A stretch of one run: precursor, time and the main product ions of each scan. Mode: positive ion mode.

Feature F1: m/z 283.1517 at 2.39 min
111.0790	8
149.0933	6
159.0912	6
161.0926	11
163.1500	5
187.1700	4
189.0962	5
195.0775	5
196.1447	5
209.1157	8
225.1095	5
239.1427	6
243.2329	14
265.1447	9
266.1474	4
267.1315	5
281.1390	17
283.1505	100

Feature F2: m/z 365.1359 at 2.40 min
126.0591	45
136.0875	49
173.1253	56
181.0582	54
189.1339	49
201.1238	50
211.0731	80
218.1195	51
240.1470	45
259.0988	48
269.0539	54
303.1778	52
327.0863	57
347.1542	45
347.2437	59
348.1992	100
349.1459	50
351.0349	47

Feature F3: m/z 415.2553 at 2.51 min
89.0593	20
103.0408	35
104.0756	14
123.0441	16
129.1062	17
133.0841	67
177.1126	70
185.0939	17
191.0923	20
201.1261	17
235.1064	16
237.1091	12
297.1562	22
380.2099	15
399.1794	32
400.1919	14
413.1873	17
415.2495	100

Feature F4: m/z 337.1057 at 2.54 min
86.1014	3
110.0724	4
174.1029	5
193.1266	3
205.1005	4
224.1147	5
248.1685	4
252.1048	3
258.0912	3
265.1788	5
277.1834	4
293.1057	4
293.1844	3
317.1794	3
319.1134	3
335.1609	6
335.1885	3
337.1049	100

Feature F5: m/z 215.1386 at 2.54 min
85.0399	8
86.0450	13
91.0564	12
109.0990	6
154.1264	27
154.9273	3
155.0999	10
168.1395	9
169.0651	7
172.1379	14
173.0636	29
179.1071	4
182.0908	9
182.9883	8
196.0958	12
197.1250	8
198.1349	9
215.1423	100

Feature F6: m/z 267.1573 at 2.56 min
93.0689	2
112.0829	2
161.0654	3
167.0735	3
173.0956	2
187.0757	4
189.0766	2
199.0730	3
203.0789	2
204.0782	5
231.0982	3
231.1341	2
249.1122	58
249.1477	6
249.2225	3
250.1161	10
265.1390	4
267.1561	100

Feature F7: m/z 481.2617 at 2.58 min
101.0695	2
120.0800	2
137.0585	4
163.0774	3
167.0719	2
204.1200	2
267.1586	2
277.1202	3
279.1763	2
283.1557	2
285.1158	2
297.1142	2
315.1210	4
316.1300	2
327.1245	2
361.1334	2
451.1792	2
481.2634	100

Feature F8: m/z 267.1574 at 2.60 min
125.0970	1
129.0971	1
153.0717	1
157.1003	1
161.0936	2
169.0591	1
173.0636	1
185.0625	1
189.0938	2
190.0922	2
192.1107	2
231.1032	2
237.1088	2
249.1122	45
249.1472	4
250.1185	5
250.1572	2
267.1568	100

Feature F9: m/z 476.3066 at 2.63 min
133.0901	19
163.0411	5
177.1147	13
200.1163	5
209.0693	6
221.1383	9
233.1255	6
267.1660	7
271.1191	8
283.1758	7
317.1362	5
353.2033	5
405.1163	5
459.2780	100
460.2787	19
461.2737	5
474.2654	10
476.3009	97

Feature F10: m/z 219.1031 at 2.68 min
126.0641	14
138.1254	7
159.0850	27
162.0083	9
175.0731	10
179.0061	9
185.1190	7
189.0938	18
190.0905	12
192.0265	13
201.0892	8
205.0026	9
219.1051	100

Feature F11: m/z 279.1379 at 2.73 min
125.0965	15
140.1107	12
155.0881	13
157.0982	19
163.0728	11
183.0809	10
187.0535	16
191.0700	15
199.0784	19
205.0944	10
211.0747	16
227.1964	10
232.0693	10
233.1237	13
237.0956	24
260.1187	15
261.1337	13
279.1358	100

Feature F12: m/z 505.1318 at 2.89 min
84.0804	14
109.0663	12
137.1046	14
162.0591	12
170.1202	13
186.1038	12
187.0772	14
192.1490	25
208.0683	12
211.0096	15
249.1092	13
255.1554	13
267.1581	16
279.1052	13
280.1362	12
341.1349	16
401.2170	12
505.1318	100

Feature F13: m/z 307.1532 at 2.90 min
93.0473	7
95.0886	7
121.0372	8
136.0912	9
139.0487	12
145.0566	11
151.0732	7
191.0701	9
227.1416	8
249.0983	7
259.0550	9
272.1585	8
287.1883	7
289.1329	10
291.2008	8
303.1883	7
305.1373	11
307.1506	100

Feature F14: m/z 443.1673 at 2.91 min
113.0978	5
123.0454	6
127.0777	6
144.0910	5
148.0677	7
151.0781	7
184.0728	6
193.1346	5
201.0616	5
216.1320	5
230.0670	5
231.1115	5
247.1317	5
265.1343	5
293.1380	10
314.1655	5
328.0854	5
443.1675	100

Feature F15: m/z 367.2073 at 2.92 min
120.0797	30
129.1051	37
173.0906	35
175.1516	31
194.1261	35
209.0800	30
235.1019	48
237.1122	45
267.1941	33
270.1608	29
307.1920	33
309.1570	41
337.1789	33
348.2185	32
349.1732	30
363.2217	36
365.1419	71
365.1956	100

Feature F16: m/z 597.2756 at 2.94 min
89.0604	6
104.1110	6
181.0559	7
197.0794	6
211.0950	8
233.0820	6
233.1189	6
263.0917	9
265.0985	7
351.1780	16
353.1965	6
405.1691	7
417.1437	8
433.1821	7
481.2680	11
539.2693	27
594.3745	6
597.2786	100

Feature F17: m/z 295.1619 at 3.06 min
86.0952	4
115.0697	5
132.0597	5
139.0500	7
165.1567	5
195.1341	6
211.0817	7
211.1372	6
225.0944	6
231.0952	5
237.0874	6
249.2213	6
252.1663	5
267.0876	5
277.1442	6
278.1610	5
293.2416	6
295.1639	100

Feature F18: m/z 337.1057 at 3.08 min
111.0842	8
131.0483	7
163.1102	6
171.0659	5
173.0846	4
173.1366	6
177.1147	9
188.0532	5
204.1129	4
220.1050	7
232.9953	4
241.1211	4
305.1093	5
319.1670	5
326.2151	5
335.1578	7
335.1918	6
337.1064	100

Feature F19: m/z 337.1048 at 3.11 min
113.1068	10
171.0809	7
189.1317	10
196.1754	8
197.1248	8
211.1104	8
220.1270	10
260.1431	9
266.1789	11
279.1661	7
283.2034	8
291.1685	7
301.1790	9
319.1605	17
320.1874	11
335.1488	11
335.1829	27
337.1021	100

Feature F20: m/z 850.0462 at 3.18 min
211.1064	7
237.1931	8
319.1168	7
364.2312	8
413.0936	7
431.9337	8
451.9523	11
471.9677	9
485.6931	6
563.9617	7
635.9561	7
655.9849	12
675.9686	13
694.0026	6
791.2474	6
807.9992	100
808.9996	23
850.0510	40

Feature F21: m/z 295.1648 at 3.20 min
94.0720	12
99.0460	15
99.0807	17
101.0606	13
121.1025	15
137.0949	11
178.1743	14
181.0910	12
181.1276	11
199.0694	12
211.0800	12
218.1625	16
237.1064	14
249.1873	15
277.2223	16
279.1392	60
293.2150	11
295.1633	100

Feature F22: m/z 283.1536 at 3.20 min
97.1011	5
136.0879	6
143.1109	7
145.0990	6
155.1022	5
165.1347	5
189.0547	7
189.0711	6
207.1040	4
213.1850	5
221.0630	7
243.2313	10
249.1415	5
251.2351	5
253.0898	7
263.1259	4
267.1555	5
283.1511	100

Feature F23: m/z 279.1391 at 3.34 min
110.0730	74
133.0661	53
149.0197	47
155.1053	52
169.0647	63
177.1284	60
181.0740	88
183.1110	55
191.0825	71
199.0828	63
221.1141	45
225.0954	92
234.1569	100
238.0499	46
259.2217	55
261.2182	48
263.1072	91
263.1657	46

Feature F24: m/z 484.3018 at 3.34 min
90.0650	11
115.0540	8
119.0853	8
123.0432	8
152.0443	9
169.1177	8
176.1029	9
177.0560	10
226.0900	8
263.1421	7
273.1590	8
277.0917	11
338.1085	8
339.1580	11
466.2848	9
481.2611	8
482.2776	11
484.3036	100

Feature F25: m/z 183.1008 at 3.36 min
97.9677	27
99.0428	14
109.1037	12
120.9900	13
123.0388	12
131.0856	9
137.0957	10
156.1349	20
159.9611	14
165.0986	12
177.9745	10
183.1002	100

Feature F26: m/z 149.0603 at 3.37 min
149.0618	100
149.0934	4

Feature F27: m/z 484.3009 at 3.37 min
125.0959	25
137.0607	28
165.0583	34
175.1117	27
196.0854	28
211.1334	36
214.1562	22
221.0841	33
257.1149	25
265.0826	23
324.1044	23
329.0952	41
339.1577	25
344.1550	27
419.2310	24
481.2548	53
482.2739	35
484.3004	100

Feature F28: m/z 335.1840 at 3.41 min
138.0621	9
145.1016	7
169.0909	9
183.0838	5
184.0725	7
193.0302	8
259.0990	8
265.1445	7
273.2682	5
297.1133	6
300.0596	9
301.1838	7
312.1856	9
319.1998	6
319.2266	6
331.2144	6
333.2251	8
335.1835	100

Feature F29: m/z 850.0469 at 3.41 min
131.0838	5
228.9108	5
245.9453	6
295.1383	6
307.1933	5
344.1044	5
370.0470	5
503.2401	6
519.2031	5
543.9679	7
563.9647	5
655.9919	5
676.0048	8
677.9987	5
807.9991	100
809.0093	18
847.2329	6
850.0443	28

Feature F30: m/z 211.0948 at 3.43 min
105.0381	23
109.0639	12
149.0613	39
150.0658	33
151.1075	11
153.0869	11
167.0730	11
175.1116	13
193.1639	19
195.0939	7
209.0971	14
211.0948	100

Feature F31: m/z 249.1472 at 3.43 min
155.0852	10
164.0988	9
188.1535	6
191.1134	8
191.8497	3
193.1228	6
219.0998	7
232.0717	7
249.1462	100

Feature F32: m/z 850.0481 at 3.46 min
106.0448	5
195.0365	5
204.1170	5
331.0699	8
346.9637	5
411.9453	5
451.9565	5
471.9504	5
502.1932	6
543.9798	9
563.9647	10
565.2520	5
604.1541	5
635.9501	5
675.9738	10
807.9988	100
809.0033	11
850.0479	36

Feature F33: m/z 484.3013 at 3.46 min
89.0590	14
103.0437	18
107.0887	13
110.0742	12
123.0444	24
133.0889	30
186.0999	15
200.2055	13
207.1033	21
221.1198	13
283.1047	15
292.1042	15
312.1756	14
436.3188	13
481.2548	27
482.2419	26
482.2742	30
484.2953	100

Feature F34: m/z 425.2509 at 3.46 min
165.0923	23
177.1113	19
177.1256	16
179.0935	19
237.1867	17
240.1465	16
251.1270	19
261.1514	17
268.1499	17
339.1512	19
365.2357	20
378.2907	29
391.1988	16
399.1148	18
410.2484	20
423.2009	29
423.2313	40
425.2463	100

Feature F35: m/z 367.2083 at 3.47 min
97.0283	4
109.0666	6
175.1124	4
191.1103	7
217.1482	4
233.1511	6
251.1232	8
291.1619	6
309.1688	5
311.1552	4
331.1967	5
343.1059	4
349.1985	11
351.1829	10
353.2260	4
365.1369	31
365.1964	54
367.2092	100

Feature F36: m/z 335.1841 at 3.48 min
107.0478	13
150.0657	11
165.0896	10
209.0773	10
237.1201	12
247.1297	9
273.1555	10
275.1220	14
277.1351	11
277.1728	9
289.1471	11
297.2308	12
299.1571	9
302.1035	12
319.2875	11
333.1733	23
333.2101	22
335.1828	100

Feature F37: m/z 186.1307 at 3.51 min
139.1139	40
149.1284	22
163.1146	100
164.1171	17
167.0644	16
167.1097	27
171.1013	21
181.1145	26
181.1382	27
181.9580	26

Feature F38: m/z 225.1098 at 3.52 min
91.0553	9
97.9748	12
99.0448	15
115.9796	6
121.1022	9
200.0324	6
206.0923	12
207.1403	7
209.1590	8
225.1068	100

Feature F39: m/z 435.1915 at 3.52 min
123.0420	46
164.1158	44
165.0559	39
181.0493	96
215.0803	49
218.1436	53
235.0940	50
249.1420	42
281.1145	41
347.1842	47
389.1977	47
399.2066	76
415.2423	41
417.1957	67
419.2039	45
432.2896	62
433.2571	57
435.1873	100

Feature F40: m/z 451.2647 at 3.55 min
121.0401	7
132.0836	6
139.0757	7
156.0759	8
207.0750	6
211.1400	9
229.1573	7
229.1735	7
249.1400	8
294.2076	6
381.2283	6
391.2426	6
431.1623	9
433.2536	9
435.2824	9
449.2037	25
449.2466	34
451.2596	100

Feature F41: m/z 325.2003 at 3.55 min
123.0842	19
125.0720	21
159.1156	21
167.1036	19
183.0644	21
251.1657	35
263.1285	21
278.0971	23
278.1772	21
284.2613	19
285.2761	22
287.1467	22
288.1826	21
297.1834	21
307.1744	19
309.2062	28
323.1981	37
325.1961	100

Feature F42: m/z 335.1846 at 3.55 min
85.0687	9
121.0987	7
137.0987	9
167.0736	20
167.0954	6
203.0823	7
207.0397	7
222.0756	7
231.1400	9
249.1494	8
253.1780	9
276.1968	8
290.1676	7
316.1549	9
318.1673	6
319.2767	8
333.1636	8
335.1824	100

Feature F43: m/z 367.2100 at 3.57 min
107.0872	17
161.0961	7
163.1159	7
183.1017	8
220.0685	6
251.0902	9
258.1221	7
275.2052	9
297.1799	7
305.1476	7
307.1780	6
347.1816	7
349.1591	8
349.1964	15
365.1365	52
365.1930	72
365.2357	8
367.2087	100

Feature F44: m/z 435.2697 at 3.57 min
155.1075	11
161.1450	11
192.9604	9
199.1161	12
209.1217	11
219.1440	12
248.1439	11
249.1602	11
276.1068	10
304.0813	15
307.1557	12
309.1680	11
333.1780	16
389.2174	12
417.1819	11
433.2207	21
433.2619	19
435.2716	100

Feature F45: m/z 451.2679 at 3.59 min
129.1087	38
147.0444	47
163.0654	36
233.1091	45
249.1479	58
259.1473	44
265.0991	50
273.0832	50
277.1096	37
304.1915	47
365.1349	46
378.2082	45
383.1799	38
405.2034	36
433.2605	47
435.2605	87
449.2005	49
449.2598	100

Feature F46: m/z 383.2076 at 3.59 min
109.1008	17
123.0108	15
123.0423	17
125.0963	14
167.1432	17
179.0654	16
201.1243	15
215.1291	40
225.1001	18
225.1179	16
266.8464	17
290.2141	16
293.2095	25
307.1909	16
323.1925	15
381.1878	62
381.2267	48
383.2060	100

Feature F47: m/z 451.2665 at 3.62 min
197.0733	5
203.1423	5
216.0997	5
217.0858	7
235.1422	5
237.1506	5
245.1364	5
251.1215	6
269.1348	5
293.2116	9
305.1771	6
307.1269	6
373.2190	5
414.2233	7
432.2442	5
449.2473	31
449.3070	5
451.2690	100

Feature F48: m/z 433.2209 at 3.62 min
133.0583	21
133.0906	23
177.1250	22
180.0732	22
219.0959	21
225.1065	23
235.0890	41
245.1368	37
259.0695	23
293.2108	64
297.2032	21
388.2496	21
389.2084	22
399.2154	24
415.2280	24
417.2220	27
419.2213	22
433.2218	100

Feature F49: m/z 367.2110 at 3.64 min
101.0589	44
109.0615	21
151.0389	32
165.0550	21
165.0877	30
166.0599	23
166.0963	20
183.1059	29
221.1168	20
225.1086	24
250.1119	22
307.1864	30
309.1674	21
349.1958	29
350.2363	26
365.1353	69
365.1914	100
365.2325	47

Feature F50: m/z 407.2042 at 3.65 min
101.0602	7
111.0778	7
156.0762	6
171.1032	8
205.0912	6
210.0935	10
223.1064	6
245.1408	8
249.1625	7
251.1212	16
252.1331	10
291.1585	7
293.1344	8
296.1797	7
391.1845	14
405.1983	11
405.2284	7
407.2034	100

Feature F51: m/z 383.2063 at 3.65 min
101.0620	21
127.0726	16
167.1017	21
171.0613	20
195.0993	19
205.1224	16
223.1373	16
225.1063	16
254.1361	18
303.1679	22
325.1727	17
349.1987	16
363.2058	25
365.2027	16
367.1075	16
381.1731	22
381.2134	42
383.2085	100

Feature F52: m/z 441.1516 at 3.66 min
107.0876	15
133.0845	34
134.0875	13
141.0922	14
213.1157	31
221.1576	18
241.1915	13
242.1369	14
265.1434	15
283.1703	14
305.0769	14
307.1889	14
318.2123	15
347.1697	15
383.2111	14
439.1932	19
439.2461	32
441.1476	100

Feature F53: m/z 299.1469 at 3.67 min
95.0851	21
107.0518	89
108.0472	21
111.0055	28
126.9905	21
133.0994	22
151.0823	23
157.0855	28
159.0794	36
177.0933	26
199.1135	32
217.1952	22
239.2358	36
242.0872	28
257.2485	31
258.2531	21
297.1774	29
299.1475	100

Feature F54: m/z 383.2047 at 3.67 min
109.0291	16
121.1027	16
159.1199	18
160.1056	14
161.0982	16
176.1383	16
189.0998	15
218.0907	16
236.0747	16
267.1302	15
302.0913	15
312.1903	15
313.1454	17
355.0480	14
364.2423	15
381.1962	26
381.2215	38
383.2072	100

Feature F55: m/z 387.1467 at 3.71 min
91.0562	73
116.0646	56
175.0408	55
181.1272	55
188.0730	62
189.0903	61
191.0802	60
192.0759	57
195.0712	60
220.1397	60
253.1211	69
317.2061	82
323.0898	71
352.2542	100
353.2373	97
358.1386	86
369.2690	61
385.2188	94

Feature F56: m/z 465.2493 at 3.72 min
87.0421	15
89.0610	19
99.0412	22
133.0890	51
161.1377	13
177.1154	12
194.0942	14
206.1465	14
213.0635	12
281.1380	12
283.1770	12
351.1846	15
383.2503	12
429.2340	16
447.2048	14
449.2301	12
463.2300	45
465.2502	100

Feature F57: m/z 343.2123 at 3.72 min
126.0989	19
163.0801	62
163.1092	19
179.1079	19
181.0509	100
183.1062	24
193.1069	19
193.1638	17
195.1005	18
207.1372	19
209.1197	17
231.1355	17
241.1209	18
289.1771	24
308.2197	21
313.1063	18
323.1938	19
341.2534	21

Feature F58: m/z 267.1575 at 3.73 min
93.0704	13
99.0450	8
109.0993	5
125.0596	7
129.0559	8
139.0684	6
173.0633	6
177.1274	7
183.1051	10
189.1226	6
205.1261	10
206.1709	9
214.1254	6
233.1480	10
249.1499	12
250.1376	6
251.1936	8
267.1557	100

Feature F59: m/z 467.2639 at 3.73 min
111.0299	10
151.1140	11
157.1107	10
176.1014	13
186.1306	11
209.1188	11
215.1196	23
262.1379	11
269.1525	13
273.1533	10
294.1859	10
299.1217	11
405.2153	12
408.1997	10
409.2337	16
449.2531	12
465.2484	100
467.2633	91

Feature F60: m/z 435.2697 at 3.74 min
109.0630	9
135.0472	10
165.0634	13
167.1053	10
171.0427	10
175.0744	10
188.0748	13
193.0884	11
211.0639	10
223.0607	12
261.0449	9
262.2208	10
282.1110	10
309.0694	10
373.1407	11
389.2041	13
433.2471	30
435.2679	100

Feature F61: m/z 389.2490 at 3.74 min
90.0634	11
135.0806	11
149.0622	14
160.9424	12
167.0372	16
177.1714	16
185.0766	12
233.1576	16
235.0972	23
261.0626	15
272.0148	15
333.0801	13
336.2268	14
337.1038	14
353.2367	14
353.2686	12
369.8353	12
389.2475	100

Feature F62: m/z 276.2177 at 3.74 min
109.0688	21
141.9564	11
151.0750	15
153.0874	5
161.1022	36
173.1371	36
177.0945	29
197.1184	11
213.1488	19
213.1638	17
230.0818	22
241.2024	39
257.1964	22
276.2172	100

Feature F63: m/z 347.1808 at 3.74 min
121.0441	51
125.1013	83
136.0613	42
167.0792	47
167.1059	50
177.1292	58
197.1100	50
225.1628	54
235.0607	46
247.2353	43
272.1728	48
283.0880	41
293.2073	60
300.1768	54
311.2212	100
326.1914	50
345.1528	49
347.1788	79

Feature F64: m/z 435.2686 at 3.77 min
149.0569	7
167.0708	10
177.0598	8
183.1343	8
195.0974	7
209.0880	7
236.1031	7
237.1122	8
281.1402	8
295.1451	9
360.0413	8
377.2087	8
399.1461	8
415.2154	9
416.2448	13
417.2616	19
433.2524	34
435.2726	100

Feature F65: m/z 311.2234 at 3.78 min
119.0878	15
123.0841	14
127.1143	18
151.0437	22
151.1083	15
165.1258	18
169.1202	14
181.1233	18
193.1601	32
209.1198	14
211.1700	100
257.1957	21
275.1934	24
293.2106	75
294.2117	33
295.1374	24
295.1947	18
311.2190	61

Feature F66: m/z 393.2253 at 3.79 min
127.0375	7
128.9896	6
129.1081	6
149.0256	10
151.0394	6
162.0671	6
195.1063	8
216.1513	7
225.1439	6
231.0291	9
238.1104	7
277.1514	6
297.0856	6
349.1571	8
373.2311	10
375.2312	10
391.2065	39
393.2222	100

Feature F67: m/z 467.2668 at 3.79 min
107.0875	14
123.0446	8
137.0657	7
141.0699	8
153.0866	7
181.0820	6
184.0708	8
195.0957	8
201.1262	7
266.1545	8
281.1510	8
307.1508	10
332.1948	7
391.1718	8
409.2231	7
447.2032	8
465.2460	28
467.2685	100

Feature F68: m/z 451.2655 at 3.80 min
125.1058	5
191.0999	5
236.1481	6
243.0311	4
251.1330	10
265.1068	4
265.1508	4
269.1780	6
299.0863	7
335.1774	5
336.1977	5
372.2820	4
373.2111	5
388.2140	5
433.2565	17
434.2623	4
449.2510	34
451.2640	100

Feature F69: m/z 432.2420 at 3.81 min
111.0434	14
185.0807	20
197.1369	15
230.1110	14
231.1306	12
240.1001	21
244.1076	12
259.2188	11
267.1587	15
286.1107	11
287.1206	16
291.1874	13
296.1370	12
325.1297	12
350.2118	12
377.2824	12
414.2317	19
432.2427	100

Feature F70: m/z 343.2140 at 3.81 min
83.0499	22
104.0716	19
123.0432	18
123.0764	24
147.0840	21
150.0701	16
151.1169	25
157.0452	18
163.0744	100
175.1140	16
183.1084	18
191.1387	21
195.1032	19
201.1525	22
249.1409	23
283.1114	17
309.2114	26
326.2385	24

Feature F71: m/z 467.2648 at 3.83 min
99.0775	5
105.0716	6
109.0247	7
139.1066	6
165.0925	6
167.0740	7
200.1701	5
211.1341	6
213.1166	12
248.1071	5
293.1437	5
307.1512	5
331.1653	5
361.1729	8
426.2583	6
449.2606	6
465.2495	43
467.2716	100

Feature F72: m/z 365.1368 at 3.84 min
124.0529	8
157.0840	9
167.0717	12
173.0543	11
183.0594	9
183.1010	15
194.1044	11
203.0705	9
206.1190	10
210.1640	13
234.0919	10
236.9744	9
271.0502	13
283.1936	9
289.1784	18
307.1572	11
347.0274	10
365.1374	100

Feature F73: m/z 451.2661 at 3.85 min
121.0419	9
127.0376	8
135.0763	7
185.0803	9
208.1048	7
221.1127	7
229.1490	10
253.1696	8
279.1497	10
307.1878	14
309.1063	7
311.2103	7
391.2061	7
414.2335	7
431.2407	12
449.1423	8
449.2536	55
451.2644	100

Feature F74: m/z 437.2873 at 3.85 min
117.0403	4
193.1269	4
209.1125	4
226.0861	4
239.1261	4
277.1509	4
285.1789	5
335.1516	4
339.1391	4
340.1389	4
373.2049	4
379.2300	4
401.2586	4
417.2561	4
418.2318	4
435.2330	16
435.2686	34
437.2875	100

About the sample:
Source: Homo sapiens
Mass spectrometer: maXis
Study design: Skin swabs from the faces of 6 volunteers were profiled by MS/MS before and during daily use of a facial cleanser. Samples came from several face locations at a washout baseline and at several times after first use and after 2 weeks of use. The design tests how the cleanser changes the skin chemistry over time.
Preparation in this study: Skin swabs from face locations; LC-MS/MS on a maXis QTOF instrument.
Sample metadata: material: facial skin swab; treatment: Colgate facial cleanser; time: day 1, 0 hours after first use
Study: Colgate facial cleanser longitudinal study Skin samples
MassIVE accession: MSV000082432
